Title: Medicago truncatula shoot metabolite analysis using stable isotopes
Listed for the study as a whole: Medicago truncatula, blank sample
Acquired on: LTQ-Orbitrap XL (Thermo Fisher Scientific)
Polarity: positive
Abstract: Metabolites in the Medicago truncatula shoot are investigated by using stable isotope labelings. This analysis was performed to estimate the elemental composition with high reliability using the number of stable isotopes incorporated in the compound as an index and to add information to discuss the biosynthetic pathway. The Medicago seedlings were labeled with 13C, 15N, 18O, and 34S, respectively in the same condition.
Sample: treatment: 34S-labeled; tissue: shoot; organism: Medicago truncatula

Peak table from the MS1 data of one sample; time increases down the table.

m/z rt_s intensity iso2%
167.013 306 2.8e5 -
158.003 306 1.5e5 -
133.061 306 9.9e4 -
102.055 307 5.9e5 -
130.086 307 5.0e5 -
151.035 307 3.5e5 16
102.034 307 1.2e5 -
115.050 309 6.6e5 8
133.097 309 5.4e5 3
324.247 309 3.2e5 -
103.050 309 2.4e5 -
110.009 309 2.1e5 13
297.228 309 1.2e5 -
116.071 309 1.1e5 -
371.316 309 1.1e5 -
115.087 309 1.0e5 -
154.159 309 1.0e5 -
391.284 311 4.1e5 3
163.133 311 3.8e5 -
125.986 311 3.7e5 -
179.070 311 1.9e5 -
113.132 311 1.8e5 -
119.107 311 1.4e5 -
186.956 311 1.1e5 -
309.166 311 1.1e5 -
132.004 311 1.0e5 -
130.086 312 4.7e5 -
171.149 312 1.5e5 -
299.217 312 1.0e5 -
261.251 314 4.8e5 -
132.126 314 3.0e5 -
195.088 314 2.6e5 -
153.111 315 7.1e5 -
185.115 315 2.0e5 -
131.135 315 1.0e5 -
131.124 315 1.0e5 -
169.095 315 1.0e5 -
124.037 317 2.1e5 -
305.060 317 1.3e5 -
226.952 317 1.3e5 -
131.133 317 1.2e5 -
188.052 317 1.1e5 -
207.051 317 1.1e5 -
178.059 318 2.0e5 -
462.862 318 1.5e5 -
158.964 318 1.4e5 -
321.034 318 1.4e5 -
351.990 318 1.0e5 -
242.926 320 5.9e5 -
394.874 320 3.2e5 -
630.785 320 2.5e5 -
367.964 320 1.8e5 -
546.824 320 1.8e5 -
310.913 320 1.6e5 -
519.913 320 1.3e5 -
782.734 320 1.3e5 -
284.002 320 1.3e5 -
866.695 320 1.2e5 -
698.772 320 1.1e5 -
435.951 320 1.1e5 -
614.811 320 1.0e5 -
326.887 321 5.3e5 -
562.798 321 4.1e5 -
478.836 321 4.1e5 -
714.746 321 2.4e5 -
798.708 321 2.4e5 -
882.669 321 2.0e5 -
412.847 321 1.7e5 -
451.925 321 1.6e5 -
603.874 321 1.3e5 -
564.795 321 1.2e5 -
950.657 321 1.1e5 -
884.667 321 1.1e5 -
296.192 323 6.5e5 -
174.938 323 4.9e5 -
294.196 323 2.7e5 -
214.838 324 5.1e5 -
366.787 324 3.9e5 -
198.864 324 3.6e5 -
282.826 324 3.5e5 -
298.800 324 2.8e5 -
450.749 324 2.8e5 -
350.813 324 2.8e5 -
434.775 324 2.4e5 -
518.736 324 2.4e5 -
534.710 324 2.3e5 -
602.698 324 2.1e5 -
670.685 324 2.0e5 -
686.659 324 1.9e5 -
502.762 324 1.9e5 -
618.672 324 1.7e5 -
212.842 324 1.7e5 -
382.761 324 1.7e5 -
770.621 324 1.7e5 -
586.724 324 1.6e5 -
418.801 324 1.4e5 -
738.673 324 1.3e5 -
754.647 324 1.3e5 -
838.609 324 1.3e5 -
364.791 324 1.3e5 -
